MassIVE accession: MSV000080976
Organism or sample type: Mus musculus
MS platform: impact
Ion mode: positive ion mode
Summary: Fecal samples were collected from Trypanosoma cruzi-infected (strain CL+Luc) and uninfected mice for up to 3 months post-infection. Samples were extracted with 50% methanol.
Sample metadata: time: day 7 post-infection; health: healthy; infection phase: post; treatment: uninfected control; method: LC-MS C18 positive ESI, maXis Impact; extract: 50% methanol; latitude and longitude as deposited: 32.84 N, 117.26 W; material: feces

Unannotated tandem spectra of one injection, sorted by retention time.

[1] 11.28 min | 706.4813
87.049=4
115.079=4
117.095=8
157.126=4
175.136=6
186.127=4
233.179=4
313.201=4
351.224=4
371.243=4
380.246=6
389.251=10
409.268=9
409.770=4
438.288=12
438.791=5
447.293=11
467.310=10
467.808=5
496.332=9
496.830=4
505.336=9
525.350=6
554.370=6
563.376=8
621.417=8
679.460=8
686.802=34
687.137=34
687.470=18
687.801=8
702.973=6
703.223=9
703.477=9
703.723=4
706.484=100

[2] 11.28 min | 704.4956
87.049=5
115.079=5
117.095=14
175.136=7
186.127=6
226.955=6
233.177=6
313.201=5
380.248=10
389.252=10
409.268=12
409.770=6
438.289=13
438.789=6
447.292=17
467.308=10
496.330=10
496.831=6
505.333=13
525.351=7
525.849=8
554.370=7
563.372=10
621.416=11
679.461=14
680.461=5
686.800=23
687.137=22
687.474=6
701.478=97
701.813=100
702.146=75
702.481=39
702.730=7
702.813=12
702.977=10

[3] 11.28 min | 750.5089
99.085=3
115.080=2
117.094=4
175.137=4
233.178=3
351.225=2
359.221=2
380.246=3
389.251=3
405.246=4
409.267=3
409.769=3
417.266=4
438.288=5
438.792=3
446.286=5
447.295=4
463.289=2
467.308=4
475.307=6
475.809=2
496.330=3
504.326=5
505.333=5
525.349=3
533.349=5
533.851=2
562.368=3
563.376=4
621.418=4
637.412=2
679.458=4
680.463=3
737.503=3
738.498=2
750.511=100

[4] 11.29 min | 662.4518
87.050=43
115.080=41
117.095=69
175.137=55
177.116=52
233.178=42
380.242=38
389.246=61
417.262=42
424.274=43
432.275=43
435.254=40
439.775=37
446.283=47
447.290=98
467.311=46
496.330=63
496.835=44
497.324=44
505.331=55
519.346=38
525.343=51
540.356=47
548.352=43
554.374=52
563.364=46
621.413=60
651.435=37
659.682=70
659.937=100
660.187=78
660.441=67

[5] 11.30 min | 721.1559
99.084=2
117.094=5
175.136=3
351.225=2
373.239=3
375.234=3
380.245=4
389.249=4
402.257=4
409.265=4
431.279=4
433.276=4
438.287=5
438.790=3
447.291=5
460.299=6
460.802=3
467.306=4
467.810=2
489.320=5
489.821=2
491.316=3
496.328=4
505.331=4
518.341=3
525.350=3
547.361=3
549.358=3
554.369=3
563.372=3
576.380=2
607.399=4
621.416=4
665.442=4
679.457=5
721.157=100

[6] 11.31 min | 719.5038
99.084=41
117.095=100
157.126=48
175.135=78
186.127=53
233.176=49
373.237=55
375.236=60
380.245=53
389.249=80
402.257=70
409.265=71
431.276=66
433.275=80
438.286=86
438.789=43
447.291=94
460.300=99
467.306=73
489.320=72
489.820=40
491.316=63
496.327=63
505.331=73
518.341=60
518.843=56
525.347=40
547.360=48
549.361=60
554.369=44
563.373=76
607.397=57
621.411=75
665.440=76
679.457=85
716.485=41

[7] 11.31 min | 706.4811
117.095=5
157.108=3
175.135=5
186.127=4
233.176=3
313.199=3
351.225=4
371.240=4
380.245=6
380.747=3
389.251=7
409.267=9
409.769=4
438.286=9
438.790=3
447.291=9
467.306=8
467.810=5
496.329=9
496.829=3
505.332=6
525.348=4
525.849=3
554.373=5
554.873=3
563.373=6
583.392=3
621.415=7
679.455=8
680.459=3
686.799=9
687.136=11
687.470=6
703.223=4
703.472=4
706.481=100

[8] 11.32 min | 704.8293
117.095=25
175.135=19
186.127=15
233.177=14
351.224=18
371.240=13
380.246=21
389.249=33
409.266=38
409.768=13
438.286=42
438.788=18
447.291=46
467.309=37
467.811=20
496.327=35
496.829=16
505.333=37
525.349=26
554.368=17
554.871=13
563.373=32
564.376=13
621.414=37
679.455=40
680.460=17
686.800=35
687.134=27
687.468=13
701.475=67
701.809=100
702.143=71
702.479=37
702.813=14
702.974=20
703.226=21

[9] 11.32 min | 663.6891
117.094=7
133.089=4
157.126=4
175.135=7
226.953=6
233.175=4
389.248=4
395.252=4
409.266=5
417.263=4
424.272=4
438.287=6
438.785=4
439.275=5
446.283=4
447.291=6
460.299=3
461.291=4
467.303=7
467.815=4
468.298=4
475.301=4
482.313=4
496.329=5
504.323=5
525.347=5
525.853=3
540.349=5
554.868=4
570.365=5
583.389=5
591.387=5
613.406=4
621.407=6
663.688=100

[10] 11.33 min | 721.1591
99.085=2
117.095=5
175.136=3
233.177=2
313.200=2
373.238=3
375.236=3
380.246=3
389.250=3
402.261=4
409.268=4
431.280=4
431.781=2
433.278=3
438.289=4
447.292=5
460.301=5
467.308=5
467.809=2
489.321=5
489.823=3
491.318=3
496.329=4
496.832=2
505.334=4
518.343=3
525.349=3
547.363=3
549.360=3
563.375=3
576.383=2
607.399=3
621.415=4
665.442=3
679.460=5
721.160=100

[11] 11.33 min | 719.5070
117.095=100
157.126=42
175.136=54
186.128=39
233.177=42
373.240=52
375.235=47
380.246=41
389.251=54
402.262=68
409.269=67
409.771=37
431.281=72
433.279=75
438.288=72
438.790=37
447.292=89
460.303=80
460.802=36
467.308=65
467.810=38
489.319=74
489.821=39
491.319=53
496.328=42
505.335=73
518.344=54
525.352=44
547.365=46
549.360=50
563.376=64
576.386=40
607.401=59
621.416=58
665.441=66
679.457=76

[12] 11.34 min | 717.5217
117.095=87
157.125=39
175.136=71
186.127=40
233.177=40
373.241=62
375.236=58
380.247=62
389.251=71
402.261=85
409.267=78
431.279=94
431.783=50
433.277=81
438.289=92
447.291=93
460.301=91
460.803=42
467.310=83
467.809=39
489.320=100
489.826=42
491.317=78
496.330=78
505.336=82
518.342=67
518.846=42
525.351=50
547.364=63
549.359=52
563.376=58
576.383=40
607.400=52
621.416=81
665.441=64
679.457=75

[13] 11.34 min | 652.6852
99.084=4
117.095=5
133.088=4
157.125=3
175.135=4
377.216=3
417.267=5
424.273=5
438.286=3
446.275=3
447.287=4
453.294=4
454.283=3
467.813=3
468.299=4
482.312=4
497.321=4
504.834=3
505.323=4
525.353=3
533.350=4
540.357=6
548.354=4
555.370=4
562.367=5
591.389=3
598.396=4
606.397=3
649.185=4
649.430=5
650.426=3
652.684=100

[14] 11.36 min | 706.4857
117.095=5
157.108=2
157.126=2
175.137=3
186.128=3
313.202=3
331.212=2
351.227=3
371.242=3
380.248=6
380.750=2
389.252=6
409.269=7
409.772=3
438.290=8
438.793=4
447.294=8
448.299=2
467.311=9
467.812=4
496.332=6
496.834=3
505.336=7
525.353=6
525.853=2
554.374=3
554.876=2
563.378=5
583.394=2
621.419=6
622.423=2
679.460=8
680.466=3
686.804=2
687.140=2
706.486=100

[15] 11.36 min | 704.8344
117.095=67
157.125=26
175.137=48
186.128=29
233.178=39
313.201=31
351.229=27
380.249=62
389.252=77
409.268=77
409.773=29
438.289=89
438.792=40
447.295=100
467.311=96
467.811=41
496.331=75
496.835=39
505.335=95
506.337=24
525.353=55
525.854=31
554.373=40
554.877=25
563.377=73
564.379=27
583.393=25
621.418=79
622.426=29
679.462=95
680.466=39
701.479=42
701.814=63
702.148=43
702.480=28
703.225=27

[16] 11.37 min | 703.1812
99.086=24
117.096=58
157.107=27
157.126=24
175.137=45
186.128=35
233.179=30
313.202=28
351.226=33
371.244=30
380.247=62
380.749=24
389.254=81
409.269=93
409.770=36
438.290=100
438.793=46
447.294=99
467.309=95
467.813=52
496.331=83
496.833=41
505.336=76
525.354=62
525.855=34
554.373=44
554.875=26
563.376=79
583.395=28
621.419=75
679.460=89
680.466=33
699.968=26
700.219=42
700.468=35
701.481=45

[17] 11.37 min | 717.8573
99.085=41
117.095=92
157.126=48
175.137=73
233.178=41
373.239=61
375.234=52
380.247=62
389.253=79
402.260=83
409.267=83
431.282=86
433.278=100
438.291=78
447.293=84
460.304=89
460.807=40
467.311=95
489.322=83
489.827=45
491.321=67
496.332=64
505.336=80
518.344=65
518.847=43
525.353=54
547.366=65
549.362=46
554.373=44
563.378=63
576.391=39
605.405=39
607.404=57
621.419=75
665.440=67
679.461=82

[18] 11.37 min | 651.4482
117.094=31
157.127=33
197.118=32
389.246=33
417.264=46
431.283=48
438.289=39
439.282=34
447.294=33
460.301=37
467.309=34
468.305=43
475.299=43
477.298=45
483.304=33
491.315=42
496.331=50
504.325=38
519.326=41
525.357=50
547.358=47
554.874=46
569.377=35
577.874=34
648.436=100
648.926=66
649.185=65
649.435=64
651.440=83

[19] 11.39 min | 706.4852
117.095=5
157.108=2
157.126=2
175.136=3
186.127=3
313.201=2
331.211=2
351.228=3
371.242=2
380.247=5
380.749=2
389.253=5
409.268=7
409.769=3
438.290=8
438.791=4
447.294=7
448.298=2
467.309=7
467.812=4
496.330=6
496.833=3
505.335=6
525.351=5
525.853=3
554.373=3
554.875=2
563.377=5
564.378=2
583.391=2
612.416=2
621.419=6
622.421=2
679.460=7
680.463=3
706.486=100

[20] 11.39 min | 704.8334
117.096=64
157.108=26
157.126=31
175.137=40
186.128=39
233.177=35
313.200=27
331.210=26
351.228=38
371.245=25
380.248=50
389.253=79
409.268=90
409.771=35
438.288=82
438.792=51
447.294=90
448.297=23
467.310=100
467.811=41
496.331=78
496.833=35
505.336=83
506.341=24
525.352=62
525.854=32
554.373=38
554.877=24
563.378=76
564.379=30
583.394=24
621.419=92
622.423=27
679.461=94
680.462=37
701.813=31

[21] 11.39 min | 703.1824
117.095=56
157.108=23
157.126=23
175.136=43
186.127=37
233.177=26
313.200=23
331.212=23
351.228=32
371.243=27
380.247=54
389.253=70
409.268=75
409.769=34
438.289=100
438.792=41
447.294=80
467.310=80
467.812=38
496.330=66
496.832=36
505.335=73
525.352=57
525.854=34
554.372=35
554.875=22
563.376=62
583.394=29
621.419=72
679.459=85
680.465=26
699.967=31
700.216=40
700.468=40
700.717=28
701.475=25

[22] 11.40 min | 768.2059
99.085=58
117.095=100
157.127=74
175.137=91
233.178=72
359.227=46
389.249=93
405.247=54
409.271=67
417.267=91
417.765=52
438.288=76
446.289=89
447.294=84
463.286=49
467.304=45
467.813=52
475.306=68
475.809=48
489.325=46
496.335=50
504.328=57
505.335=89
533.345=74
562.370=63
563.378=96
621.420=74
679.459=100
695.456=48
720.833=54
721.163=70
737.506=86
753.498=66
764.853=67
765.185=81
765.522=82

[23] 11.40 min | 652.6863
87.046=3
117.095=6
177.115=3
226.955=3
388.245=3
393.211=4
409.264=4
424.271=3
431.281=4
438.293=6
447.287=5
453.292=3
460.299=4
461.288=3
467.312=4
467.810=4
475.311=3
496.335=5
497.324=3
505.330=3
518.342=3
525.352=3
533.342=3
540.354=4
547.358=4
554.371=3
555.365=3
563.369=3
583.393=4
605.411=3
621.409=3
649.191=3
649.428=4
650.428=4
652.686=100

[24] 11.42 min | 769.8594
99.085=2
117.095=4
157.126=2
175.136=3
186.127=3
233.177=2
380.247=2
389.254=3
405.247=3
409.269=4
417.265=3
424.278=2
438.290=3
446.288=4
447.293=4
463.291=3
467.310=3
475.308=4
475.809=2
496.332=3
504.328=4
504.831=2
505.335=4
525.353=2
533.349=4
533.849=3
562.370=2
562.870=2
563.378=3
591.392=2
621.421=3
679.460=3
695.453=2
737.501=3
753.495=3
769.860=100

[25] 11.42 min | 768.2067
99.086=54
117.095=100
157.126=56
175.136=54
233.178=62
313.203=36
388.242=37
389.251=48
405.247=50
417.262=44
438.290=76
446.286=68
447.296=72
463.288=48
467.311=58
475.312=65
475.811=38
496.333=42
504.330=68
505.336=60
525.353=40
533.348=77
562.370=42
563.373=39
591.388=41
621.418=49
637.416=40
679.463=48
695.455=41
720.830=43
721.159=37
721.497=38
737.500=72
753.493=42
764.854=56
765.191=42

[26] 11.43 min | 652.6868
87.049=3
117.095=5
157.107=3
175.134=4
197.118=2
389.250=2
409.263=3
409.765=3
417.262=3
424.278=3
425.265=2
431.281=4
438.287=4
439.281=3
447.295=6
453.293=2
460.298=3
467.312=4
467.813=4
482.309=2
489.328=3
496.337=6
505.321=4
518.347=3
525.359=3
525.852=3
556.355=3
563.369=3
583.394=3
621.409=3
625.381=3
652.685=100

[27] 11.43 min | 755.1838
117.095=4
157.126=4
175.136=3
380.247=3
389.253=4
395.255=5
409.267=3
419.261=3
424.276=4
438.289=4
447.295=4
453.294=5
467.311=5
482.315=5
482.817=3
496.330=4
505.334=4
511.339=5
525.349=3
535.345=3
540.358=3
563.379=3
569.376=3
621.419=4
651.427=3
679.460=3
706.150=5
706.486=9
706.820=5
707.155=3
709.472=3
735.500=3
735.837=4
737.505=3
738.505=2
755.184=100

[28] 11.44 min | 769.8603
99.085=3
117.095=4
133.091=2
157.127=2
175.136=2
347.206=2
351.227=2
380.246=2
388.245=3
405.248=3
409.269=3
417.264=4
438.290=3
446.286=5
447.292=4
467.309=4
475.307=3
475.809=2
496.331=3
504.325=4
505.336=3
521.328=2
525.354=2
533.350=3
533.855=3
562.372=3
563.377=4
591.390=2
621.421=3
637.412=2
679.461=3
695.457=2
721.163=2
737.503=3
753.493=3
769.860=100

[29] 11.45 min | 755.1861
99.085=3
115.080=3
117.095=4
157.126=3
175.137=4
361.224=3
366.234=2
389.252=3
395.254=4
409.266=3
419.261=3
424.274=4
424.776=2
438.289=6
438.794=3
447.294=5
453.296=5
453.797=3
467.308=4
482.316=6
496.332=4
505.337=4
511.333=3
511.840=2
540.359=4
563.377=4
569.379=3
621.416=3
679.460=4
706.151=4
706.484=7
706.819=4
709.471=3
735.497=3
737.497=3
755.184=100

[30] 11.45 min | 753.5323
99.085=43
117.095=79
157.126=47
175.135=45
233.178=44
361.222=36
380.247=34
389.253=40
395.253=47
409.267=38
419.263=51
424.275=63
438.292=55
447.295=72
453.296=56
467.308=49
477.301=42
482.315=97
496.332=48
505.337=46
511.337=43
535.345=34
540.356=39
554.372=39
563.376=47
621.419=49
651.429=35
679.461=54
706.153=77
706.485=96
706.818=62
709.470=47
737.503=54
750.178=50
750.509=100
750.844=37

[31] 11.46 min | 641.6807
115.079=3
117.095=2
133.091=3
175.135=2
380.245=3
402.255=4
418.253=2
431.275=3
438.289=4
446.287=3
447.289=5
460.302=3
461.295=3
467.313=3
475.306=2
482.317=2
490.319=3
496.327=3
505.330=5
511.337=3
518.342=3
525.348=5
540.360=2
547.369=3
548.361=2
581.342=2
639.400=4
641.681=100

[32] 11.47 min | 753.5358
99.086=63
115.080=41
117.096=84
157.126=52
175.137=60
233.179=55
366.235=38
380.250=41
389.254=38
395.255=49
409.272=72
419.265=51
424.276=71
438.291=59
447.296=74
453.295=75
467.313=70
477.305=38
482.318=76
496.336=41
505.338=64
511.339=70
525.355=46
540.360=56
563.376=64
569.380=37
593.392=40
621.420=45
651.430=41
679.464=65
706.154=100
706.487=73
706.820=56
709.472=54
737.507=61
750.513=87

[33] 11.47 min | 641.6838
87.048=3
133.090=4
175.140=3
373.244=3
409.270=4
438.295=3
447.290=5
453.293=3
460.306=3
467.314=3
489.330=3
491.322=2
496.338=3
496.839=4
505.325=4
511.342=4
512.326=3
519.331=3
525.350=3
525.862=4
534.340=3
547.370=3
554.375=3
563.371=4
569.374=3
583.395=3
595.373=2
605.414=3
612.408=3
621.417=4
639.394=3
641.682=100

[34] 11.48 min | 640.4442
87.051=67
89.066=46
117.097=66
133.090=78
157.128=55
351.221=46
367.226=49
388.253=51
409.267=79
431.281=66
438.289=53
447.293=60
460.305=49
460.801=62
467.309=100
489.830=48
490.314=50
496.339=64
505.335=76
518.347=47
521.333=50
533.348=51
534.344=71
540.362=60
548.359=50
554.364=60
554.890=64
563.378=53
576.385=71
583.893=53
607.401=48
621.414=65
638.179=48

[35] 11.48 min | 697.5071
99.086=24
115.081=33
117.095=73
157.108=30
157.126=29
175.137=71
186.129=33
233.179=36
313.202=24
331.212=27
351.227=30
380.251=56
380.748=25
389.252=63
409.268=76
409.775=33
438.291=100
438.795=39
447.297=91
467.312=77
467.812=43
496.335=62
496.836=31
505.338=63
525.354=47
554.374=42
563.380=52
583.395=24
621.421=62
678.209=34
678.456=27
679.466=60
694.982=43
695.233=45
695.482=45
695.725=29

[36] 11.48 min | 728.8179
117.096=3
505.339=2
706.154=77
706.488=100
706.824=77
707.159=35
707.494=13
707.829=4
711.222=3
724.834=3
725.160=18
725.500=33
725.727=2
725.836=38
726.166=19
726.503=12
726.838=5

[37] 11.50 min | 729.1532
117.095=3
186.128=2
389.252=2
447.291=2
467.315=3
496.334=3
505.343=2
679.459=2
689.206=3
689.464=3
705.818=2
706.156=98
706.489=100
706.735=2
706.824=74
707.158=32
707.492=14
707.829=6
711.226=3
711.486=5
725.165=3
725.504=37
725.745=2
725.836=48
726.170=29
726.510=16
726.839=7
727.159=3
727.484=6

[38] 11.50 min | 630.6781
158.970=5
226.954=10
233.181=3
375.235=3
380.252=4
389.260=3
402.263=3
409.272=2
430.288=3
431.286=4
438.291=4
449.278=3
453.299=2
454.286=3
460.304=3
467.309=4
468.307=3
483.311=3
489.339=2
489.832=3
496.332=3
511.345=3
512.334=3
518.351=2
525.349=3
525.859=2
540.365=5
547.881=2
548.364=4
554.381=3
583.401=3
630.676=100

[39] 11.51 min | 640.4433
87.051=72
117.094=49
133.090=52
349.187=50
380.254=67
389.250=62
409.274=100
418.260=44
425.273=46
438.293=55
447.288=64
467.314=100
489.324=56
489.834=42
496.342=55
497.337=42
505.328=54
518.347=57
525.354=63
525.858=42
547.366=54
554.379=53
563.372=52
576.392=44
581.348=47
621.421=57
637.434=58
637.678=45

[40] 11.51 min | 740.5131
99.086=3
117.097=5
157.128=3
175.138=5
373.241=3
380.249=4
389.256=4
402.264=6
409.269=5
431.284=7
431.784=3
433.281=5
438.295=7
438.796=3
447.297=4
460.305=6
467.315=5
467.817=3
489.327=4
496.336=6
505.339=5
518.348=4
525.353=4
547.373=5
549.366=3
563.376=3
621.423=6
665.446=3
679.462=5
720.831=7
721.166=8
721.501=7
723.489=4
737.506=6
738.506=3
740.514=100
